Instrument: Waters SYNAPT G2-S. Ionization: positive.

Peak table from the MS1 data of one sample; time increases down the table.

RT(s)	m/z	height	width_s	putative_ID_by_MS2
4	111.092	3.7e2	3
8	111.092	3.3e2	3
13	373.312	3.6e2	2
16	491.280	3.3e2	3
19	170.128	3.3e2	1
20	291.136	3.4e2	4
21	446.264	4.0e2	1
22	111.092	3.4e2	2
23	491.277	4.1e2	2
24	111.092	3.8e2	2
24	447.254	3.5e2	1
27	291.138	3.5e2	3
29	447.254	5.0e2	1
29	373.314	3.4e2	4
32	446.269	4.1e2	1
34	167.154	3.7e2	2
34	291.137	3.9e2	2
35	446.266	3.3e2	3
36	373.315	3.4e2	4
37	170.129	3.4e2	2
39	158.013	4.6e2	6
39	447.251	6.4e2	1
42	111.092	4.2e2	3
44	446.268	3.2e2	2
50	291.137	3.8e2	1
51	491.278	4.5e2	3
52	170.129	3.2e2	3
53	373.314	3.5e2	4
56	491.280	5.1e2	1
56	446.267	3.6e2	4
58	140.002	5.5e2	4
58	158.012	3.3e2	1
59	170.129	3.7e2	3
59	491.276	4.1e2	5
61	491.280	3.6e2	1
65	373.313	3.6e2	2
67	373.314	4.2e2	2
67	170.129	3.9e2	3
69	344.277	3.3e2	4
69	291.137	4.3e2	2
72	140.002	5.1e2	4
73	491.277	5.5e2	3
73	447.251	5.2e2	7
75	373.314	3.9e2	6
77	139.123	3.8e2	1
78	111.092	3.8e2	5
80	170.129	3.2e2	7
87	170.128	3.5e2	1
89	167.154	3.3e2	1
89	491.277	5.6e2	9
90	291.136	3.5e2	2
90	373.314	4.0e2	2
90	446.268	3.5e2	2
91	331.214	3.4e2	2
92	111.092	4.6e2	1
92	158.012	3.5e2	3
93	158.996	6.5e2	6
95	372.310	1.4e3	12
98	491.279	5.1e2	2
98	447.255	3.4e2	1
100	186.995	3.4e3	2
100	268.998	2.4e3	2
100	292.959	8.2e2	3
100	128.954	2.2e3	3
100	147.003	4.7e2	3
100	104.993	2.2e3	3
100	262.981	6.0e2	4
101	344.984	7.9e2	3
101	433.004	4.0e2	2
101	316.920	3.8e2	2
101	311.008	3.2e2	2
104	491.276	4.9e2	2
108	260.185	1.0e3	4
109	373.313	4.5e2	4
112	171.149	3.6e2	1
115	373.314	5.5e2	1
116	170.129	4.2e2	2
116	140.002	6.5e2	9
117	373.313	4.1e2	3
118	491.273	3.5e2	2
118	158.013	3.5e2	3
119	447.252	7.4e2	4
122	170.129	3.4e2	6
123	491.277	6.3e2	4
123	373.317	4.5e2	1
125	111.092	3.9e2	4
125	140.002	5.5e2	3
127	447.252	5.7e2	4
128	373.314	4.8e2	2
129	158.012	3.2e2	7
131	291.137	4.7e2	1
131	446.266	4.7e2	2
132	373.309	4.2e2	1
137	491.277	5.2e2	1
138	373.313	4.9e2	5
140	167.154	3.3e2	2
141	447.251	6.4e2	5
143	111.092	4.5e2	3
143	140.002	5.8e2	9
144	291.136	4.1e2	3
146	111.092	3.9e2	4
150	171.149	3.9e2	2
153	447.252	6.0e2	2
155	447.252	5.3e2	2
155	171.149	4.0e2	6
156	167.154	3.2e2	5
156	129.103	3.5e2	1
158	158.012	3.3e2	2
162	373.314	6.5e2	13
163	170.129	4.3e2	5
165	491.278	4.7e2	2
166	111.092	4.0e2	5
167	491.281	3.3e2	2
170	158.012	4.8e2	2
175	446.265	4.0e2	4
178	170.129	3.6e2	2
178	373.313	6.1e2	5
178	291.137	3.8e2	9
180	447.251	6.4e2	8
188	111.092	4.3e2	3
192	270.037	3.3e2	2
192	491.285	3.6e2	1
193	126.022	5.6e2	2
193	170.129	3.5e2	2
194	447.251	6.5e2	11
194	373.314	6.7e2	16
195	111.092	3.5e2	2
198	291.137	3.6e2	3
203	291.136	4.3e2	1
203	158.013	3.8e2	6
204	111.092	3.4e2	2
206	447.254	4.7e2	2
207	139.123	3.3e2	1
208	170.128	4.1e2	1
211	158.012	3.3e2	2
211	491.277	4.7e2	7
212	158.013	3.3e2	1
215	171.149	3.8e2	6
215	158.996	6.8e2	6
215	446.267	3.9e2	1
215	170.129	3.7e2	1
218	140.002	5.6e2	8
218	158.012	4.0e2	1
219	373.313	9.6e2	8
220	447.252	5.4e2	1
220	129.102	3.2e2	2
223	331.215	3.5e2	1
225	170.128	4.0e2	2
225	291.136	3.4e2	3
237	491.278	5.0e2	1
238	446.268	3.4e2	2
241	170.129	3.3e2	2
243	167.154	3.4e2	3
243	158.012	3.6e2	3
244	167.154	3.2e2	1
246	447.251	5.4e2	2
247	111.092	4.2e2	2
250	240.232	3.7e2	1
254	240.233	3.2e2	3
254	491.281	3.9e2	2
255	446.269	3.7e2	3
259	289.218	3.4e2	2
259	446.270	3.2e2	2
260	288.216	2.6e3	6
262	170.129	3.3e2	2
262	331.215	3.3e2	2
262	158.996	1.0e3	2
262	171.150	3.2e2	1
262	447.254	6.1e2	2
262	446.267	3.6e2	4
265	491.276	4.1e2	3
267	158.012	3.3e2	5
268	291.137	4.0e2	1
269	111.092	4.8e2	2
275	158.012	3.6e2	2
276	491.277	4.7e2	3
277	167.154	3.2e2	1
278	98.975	1.6e3	148
281	111.092	4.6e2	2
282	448.254	3.5e2	2
282	447.248	3.8e2	3
286	171.149	3.2e2	2
290	491.274	4.1e2	1
291	446.265	3.3e2	4
291	158.013	3.8e2	4
294	111.092	3.8e2	6
294	170.128	3.8e2	3
297	140.002	5.9e2	7
299	491.277	5.0e2	9
301	158.012	5.0e2	3
302	447.251	6.4e2	6
303	446.270	3.7e2	2
304	170.129	3.4e2	2
307	291.136	5.2e2	3
314	491.278	6.0e2	3
316	111.092	4.2e2	7
316	491.274	4.0e2	1
318	167.153	3.5e2	3
326	158.013	3.7e2	5
327	291.137	3.7e2	5
327	111.092	4.3e2	2
327	170.128	3.2e2	2
334	374.317	4.7e2	1
335	446.269	3.6e2	1
335	170.129	3.2e2	8
339	446.268	3.5e2	4
339	447.251	6.0e2	5
340	167.154	3.3e2	3
342	170.128	3.9e2	1
343	158.012	3.7e2	3
344	111.091	4.0e2	3
344	447.255	4.0e2	5
346	446.268	3.2e2	6
349	291.136	3.8e2	2
351	374.314	4.1e2	3
351	170.128	3.1e2	8
352	491.276	4.2e2	4
352	158.012	3.2e2	2
353	291.138	3.4e2	3
355	291.136	3.4e2	4
355	111.092	3.8e2	8
356	491.277	4.2e2	1
361	491.277	4.7e2	7
364	158.013	3.4e2	2
367	291.137	3.7e2	4
368	491.276	3.4e2	3
373	111.092	3.4e2	4
374	167.154	3.4e2	2
375	291.138	3.4e2	3
377	158.013	4.0e2	3
377	111.092	3.7e2	2
378	447.251	6.0e2	1
382	491.278	4.5e2	4
388	111.093	3.3e2	1
388	291.136	3.3e2	5
388	111.091	3.7e2	3
391	140.002	4.9e2	10
395	374.316	3.9e2	2
399	140.002	5.2e2	4
400	170.129	3.9e2	2
402	491.278	4.4e2	3
404	374.319	3.3e2	2
405	374.316	4.1e2	7
407	491.278	4.2e2	6
408	374.316	3.9e2	2
409	170.129	3.9e2	2
410	291.137	3.7e2	1
410	447.252	6.3e2	5
415	491.278	5.4e2	8
416	291.137	3.6e2	3
418	291.136	3.8e2	2
418	374.317	3.5e2	2
418	158.013	4.6e2	2
418	111.092	3.8e2	3
420	167.154	3.4e2	1
422	447.252	4.7e2	4
422	171.150	3.3e2	1
424	447.252	6.5e2	4
425	140.002	5.7e2	2
426	446.264	4.0e2	4
426	158.013	4.0e2	4
430	111.092	5.4e2	2
431	491.276	5.6e2	2
432	446.265	3.5e2	1
434	139.123	3.3e2	1
435	374.316	5.0e2	2
435	491.278	5.1e2	3
436	291.137	4.7e2	2
436	111.092	3.4e2	8
437	158.012	4.3e2	6
442	446.267	3.6e2	9
443	170.129	3.5e2	2
447	374.318	4.2e2	1
448	140.002	6.5e2	5
454	291.136	3.6e2	6
457	491.278	4.4e2	5
457	158.012	3.5e2	6
458	374.317	6.3e2	3
459	140.003	3.4e2	1
460	140.001	6.3e2	2
461	111.092	4.4e2	2
466	111.092	3.2e2	5
467	158.012	4.0e2	2
468	446.270	3.6e2	1
469	374.313	3.2e2	1
470	462.266	3.4e2	1
472	374.316	5.8e2	2
475	491.278	4.3e2	2
480	111.091	4.1e2	3
481	279.094	3.3e2	1
483	171.149	3.2e2	6
487	291.137	3.6e2	8
489	491.278	4.9e2	8
492	374.315	4.6e2	5
493	291.135	3.6e2	2
495	462.265	4.7e2	2
495	167.153	3.2e2	1
496	291.138	3.9e2	1
496	516.298	5.2e2	6
497	111.092	3.8e2	3
499	516.297	6.4e2	1
499	491.278	4.7e2	6
502	447.251	5.4e2	2
503	331.214	3.6e2	3
505	111.091	4.3e2	5
505	158.012	3.3e2	2
505	498.285	3.5e2	2
506	291.138	3.7e2	2
506	463.269	3.4e2	4
506	111.092	3.2e2	2
507	462.266	6.5e2	7
508	158.012	4.3e2	1
509	538.283	3.2e2	1
510	447.251	8.5e2	2
510	446.267	3.5e2	2
510	170.128	3.2e2	3
514	491.277	5.0e2	8
515	111.092	3.7e2	4
515	517.305	3.2e2	2
516	158.996	6.8e2	13
518	534.327	5.2e2	4
519	175.626	3.4e2	1
520	538.279	5.3e2	4
520	170.128	3.3e2	2
520	139.123	3.3e2	1
524	534.327	5.5e2	5
524	331.213	3.3e2	1
524	447.250	4.5e2	2
526	291.138	4.4e2	2
527	491.272	3.8e2	2
527	499.293	3.3e2	1
528	158.012	3.7e2	9
532	481.278	3.8e2	1
533	560.261	6.2e2	5
534	517.301	6.8e2	11
539	140.002	4.9e2	5
539	491.276	6.2e2	5
539	554.246	4.0e2	4
539	447.252	5.7e2	2
540	446.267	3.9e2	5
540	373.314	3.7e3	152
540	331.212	3.3e2	2
541	111.092	4.1e2	9
542	499.292	7.5e2	1
542	140.002	5.7e2	5
542	463.274	5.5e2	4
543	539.284	3.2e2	3
544	481.284	3.3e2	3
545	535.325	5.0e2	4
545	175.625	3.5e2	1
546	554.244	3.6e2	1
546	518.299	3.5e2	1
546	561.263	3.5e2	5
547	291.136	4.3e2	5
547	446.266	4.0e2	4
548	158.012	3.8e2	3
549	372.310	1.6e4	257	C21H42NO4+
550	517.304	8.4e2	1
550	480.277	1.2e3	10
551	374.316	6.9e2	9
551	539.283	3.5e2	3
551	533.324	3.7e3	44	C26H49N2O7S+
551	516.298	2.9e3	40
551	481.281	5.0e2	3
552	498.287	1.5e3	30
552	554.246	5.4e2	3
552	560.262	5.8e2	7
552	170.129	4.3e2	2
552	331.214	3.5e2	3
552	538.280	1.1e3	14
553	517.301	1.1e3	13
554	331.212	3.4e2	4
554	464.269	3.5e2	2
554	462.266	3.0e3	43	C26H40NO4S+
554	534.327	1.2e3	22
555	499.294	3.6e2	2
555	463.270	1.1e3	13
556	554.250	4.6e2	1
556	447.251	5.5e2	6
556	535.325	5.5e2	3
556	554.246	3.5e2	2
558	491.277	6.2e2	8
560	535.328	4.2e2	2
560	170.129	3.5e2	3
560	158.013	3.7e2	2
560	499.287	4.1e2	2
561	554.246	3.7e2	2
562	291.136	3.9e2	5
562	539.284	3.4e2	6
562	560.265	5.8e2	3
563	554.245	4.5e2	3
565	535.330	3.2e2	4
567	140.003	4.9e2	1
568	481.280	3.9e2	2
569	535.321	3.6e2	4
572	498.287	1.1e3	13
572	554.245	3.3e2	2
574	463.272	4.2e2	1
575	374.316	7.2e2	13
575	140.002	6.2e2	9
